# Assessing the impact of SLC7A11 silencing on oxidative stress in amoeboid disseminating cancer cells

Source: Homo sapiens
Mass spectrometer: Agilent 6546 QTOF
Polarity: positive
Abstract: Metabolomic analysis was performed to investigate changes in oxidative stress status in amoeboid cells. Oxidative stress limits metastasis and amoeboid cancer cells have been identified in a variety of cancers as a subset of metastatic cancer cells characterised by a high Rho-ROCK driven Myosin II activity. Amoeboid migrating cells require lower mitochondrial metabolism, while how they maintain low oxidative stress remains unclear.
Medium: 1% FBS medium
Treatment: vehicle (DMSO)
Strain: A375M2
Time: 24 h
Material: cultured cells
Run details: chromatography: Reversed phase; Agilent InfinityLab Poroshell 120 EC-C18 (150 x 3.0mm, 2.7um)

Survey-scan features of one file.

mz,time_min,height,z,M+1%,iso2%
776.397,10.24,6.7e3,-,-,-
684.965,10.24,6.6e3,-,-,-
749.176,10.24,6.6e3,-,-,-
668.997,10.24,6.6e3,-,-,-
141.064,10.24,6.4e3,-,-,-
477.062,10.24,6.1e3,-,-,-
1120.894,10.24,5.3e3,-,-,-
499.053,10.24,5.3e3,-,-,-
917.190,10.24,5.2e3,-,-,-
851.345,10.24,5.2e3,-,-,-
138.090,10.24,5.1e3,-,-,-
493.038,10.26,2.2e4,1,19,-
869.975,10.26,9.5e3,-,-,-
1008.905,10.26,7.8e3,-,-,-
347.103,10.26,5.7e3,-,-,-
425.050,10.26,5.7e3,-,-,-
317.084,10.26,5.6e3,-,-,-
699.400,10.28,9.5e3,-,-,-
226.054,10.28,9.3e3,-,-,-
131.059,10.28,7.2e3,-,-,-
218.888,10.29,1.0e4,-,-,-
751.372,10.29,8.8e3,-,-,-
267.118,10.29,8.3e3,-,-,-
130.085,10.31,1.8e4,-,-,-
198.939,10.31,1.8e4,-,-,-
180.928,10.31,1.3e4,-,-,-
434.841,10.31,1.2e4,-,-,-
223.092,10.31,1.0e4,-,-,-
242.915,10.31,8.8e3,-,-,-
304.884,10.31,8.1e3,-,-,-
357.212,10.31,7.3e3,-,-,-
264.897,10.31,6.8e3,-,-,-
372.868,10.31,5.4e3,-,-,-
102.942,10.31,5.3e3,-,-,-
604.789,10.31,5.2e3,-,-,-
102.925,10.33,3.2e4,-,-,-
428.826,10.33,2.2e4,-,-,-
158.080,10.33,1.8e4,-,-,-
412.859,10.33,1.7e4,-,-,-
258.880,10.33,1.2e4,-,-,-
269.111,10.33,1.1e4,-,-,-
340.175,10.33,1.0e4,-,-,-
140.949,10.33,1.0e4,-,-,-
456.824,10.33,9.0e3,-,-,-
652.405,10.33,8.8e3,-,-,-
673.335,10.33,8.5e3,-,-,-
282.891,10.33,8.0e3,-,-,-
252.863,10.33,7.4e3,-,-,-
374.902,10.33,6.9e3,-,-,-
326.866,10.33,6.8e3,-,-,-
566.841,10.33,5.6e3,-,-,-
626.768,10.33,5.1e3,-,-,-
298.868,10.34,1.7e4,-,-,-
242.031,10.34,1.4e4,-,-,-
450.807,10.34,9.6e3,-,-,-
453.340,10.34,9.3e3,-,-,-
491.295,10.34,7.4e3,-,-,-
371.989,10.34,6.5e3,-,-,-
627.313,10.34,5.8e3,-,-,-
158.967,10.34,5.3e3,-,-,-
174.877,10.34,5.1e3,-,-,-
1065.529,10.36,1.4e4,-,-,-
1141.786,10.36,1.2e4,-,-,-
1065.865,10.36,9.5e3,-,-,-
126.935,10.36,9.3e3,-,-,-
202.923,10.36,9.0e3,-,-,-
1065.396,10.36,8.6e3,3,105,-
998.877,10.36,7.4e3,2,70,-
1065.330,10.36,7.3e3,3,220,-
1141.352,10.36,6.9e3,2,156,-
1154.138,10.36,6.1e3,-,-,-
1065.597,10.38,1.4e4,-,-,-
1141.707,10.38,1.2e4,-,-,-
998.994,10.38,1.1e4,-,-,-
999.122,10.38,9.7e3,-,-,-
999.185,10.38,8.0e3,-,-,-
1141.421,10.38,7.1e3,-,-,-
947.883,10.38,7.0e3,-,-,-
1141.994,10.38,6.1e3,-,-,-
1077.332,10.38,5.8e3,-,-,-
1067.124,10.38,5.4e3,-,-,-
1229.297,10.38,5.2e3,-,-,-
1066.992,10.38,5.2e3,-,-,-
1073.800,10.39,2.4e4,-,-,-
1073.867,10.39,1.8e4,-,-,-
1006.936,10.39,1.6e4,-,-,-
1141.637,10.39,1.6e4,-,-,-
1006.814,10.39,1.4e4,-,-,-
1006.875,10.39,1.4e4,-,-,-
1065.728,10.39,1.3e4,-,-,-
1141.564,10.39,1.2e4,-,-,-
1065.464,10.39,9.4e3,3,115,-
1141.495,10.39,9.0e3,-,-,-
999.060,10.39,8.9e3,-,-,-
947.767,10.39,8.5e3,-,-,-
1075.394,10.39,8.1e3,-,-,-
1151.001,10.39,7.6e3,-,-,-
1085.933,10.39,7.4e3,-,-,-
1150.924,10.39,7.3e3,-,-,-
1152.068,10.39,7.3e3,-,-,-
998.933,10.39,7.2e3,-,-,-
1152.425,10.39,6.7e3,-,-,-
1073.590,10.39,6.7e3,3,297,-
1067.064,10.39,6.3e3,-,-,-
1077.058,10.39,6.2e3,-,-,-
1152.137,10.39,6.2e3,-,-,-
1150.500,10.41,2.1e4,-,-,-
392.145,10.41,2.1e4,-,-,-
1150.569,10.41,1.7e4,-,-,-
1007.063,10.41,1.7e4,-,-,-
1073.733,10.41,1.6e4,3,129,-
1150.716,10.41,1.6e4,-,-,-
1006.686,10.41,1.4e4,-,-,-
1150.785,10.41,1.4e4,-,-,-
1007.000,10.41,1.2e4,-,-,-
1073.666,10.41,1.0e4,3,206,-
295.112,10.41,9.9e3,-,-,-
947.642,10.41,9.9e3,-,-,-
1238.998,10.41,9.7e3,-,-,-
1075.262,10.41,9.0e3,-,-,-
1150.354,10.41,9.0e3,2,122,-
1007.114,10.41,8.7e3,-,-,-
1163.076,10.41,8.1e3,-,-,-
1085.667,10.41,8.1e3,-,-,-
947.706,10.41,8.0e3,-,-,-
1239.227,10.41,7.6e3,-,-,-
1141.433,10.41,7.4e3,-,-,-
1014.880,10.41,7.2e3,-,-,-
1014.562,10.41,7.2e3,-,-,-
1017.874,10.41,6.7e3,-,-,-
1163.141,10.41,6.7e3,-,-,-
1007.190,10.41,6.5e3,-,-,-
1075.658,10.41,6.4e3,1,77,-
940.406,10.41,6.1e3,-,-,-
1150.281,10.41,5.9e3,-,-,-
1028.870,10.41,5.8e3,-,-,-
320.850,10.41,5.7e3,-,-,-
1152.274,10.41,5.6e3,-,-,-
1229.374,10.41,5.5e3,-,-,-
1076.933,10.41,5.5e3,3,108,-
1076.795,10.41,5.5e3,-,-,-
1171.856,10.41,5.5e3,-,-,-
947.526,10.41,5.5e3,-,-,-
1248.525,10.41,5.3e3,-,-,-
1153.922,10.41,5.2e3,-,-,-
1252.607,10.41,5.2e3,-,-,-
1164.704,10.41,5.1e3,-,-,-
567.359,10.43,2.2e4,1,33,-
1074.134,10.43,1.7e4,-,-,-
1150.641,10.43,1.5e4,-,-,-
1006.752,10.43,1.4e4,-,-,-
1074.201,10.43,1.4e4,1,48,-
1150.427,10.43,1.3e4,-,-,-
1140.633,10.43,1.1e4,-,-,-
603.335,10.43,9.6e3,-,-,-
1085.597,10.43,9.4e3,-,-,-
1085.731,10.43,9.2e3,-,-,-
570.819,10.43,9.0e3,-,-,-
1159.711,10.43,8.5e3,-,-,-
1163.207,10.43,8.2e3,-,-,-
1006.623,10.43,8.0e3,2,103,-
1065.674,10.43,7.9e3,-,-,-
1238.843,10.43,7.7e3,-,-,-
1164.633,10.43,6.7e3,-,-,-
1017.935,10.43,6.5e3,-,-,-
1151.990,10.43,6.4e3,-,-,-
1239.066,10.43,6.1e3,-,-,-
1162.993,10.43,6.1e3,-,-,-
1239.152,10.43,5.9e3,-,-,-
1159.285,10.43,5.9e3,2,112,-
1073.603,10.43,5.8e3,-,-,-
1163.360,10.43,5.8e3,-,-,-
1087.125,10.43,5.7e3,-,-,-
1164.776,10.43,5.6e3,-,-,-
947.653,10.43,5.6e3,-,-,-
1248.769,10.43,5.5e3,-,-,-
1008.247,10.43,5.1e3,-,-,-
1159.572,10.44,1.0e4,-,-,-
947.828,10.44,9.0e3,-,-,-
1159.640,10.44,8.2e3,-,-,-
1162.620,10.44,7.6e3,-,-,-
1075.528,10.44,7.1e3,-,-,-
1014.935,10.44,6.8e3,-,-,-
1075.597,10.44,6.8e3,-,-,-
1163.345,10.44,6.8e3,-,-,-
1075.463,10.44,6.8e3,-,-,-
1162.919,10.44,6.7e3,-,-,-
1093.991,10.44,5.8e3,-,-,-
1141.577,10.44,5.8e3,-,-,-
1085.537,10.44,5.2e3,-,-,-
1248.538,10.44,5.0e3,-,-,-
1082.417,10.46,9.9e3,-,-,-
1082.202,10.46,9.6e3,-,-,-
1159.429,10.46,9.3e3,-,-,-
1159.496,10.46,8.8e3,-,-,-
1014.817,10.46,8.3e3,-,-,-
1082.131,10.46,8.0e3,3,107,-
1082.603,10.46,7.7e3,1,74,-
1163.282,10.46,7.4e3,-,-,-
1163.063,10.46,7.0e3,-,-,-
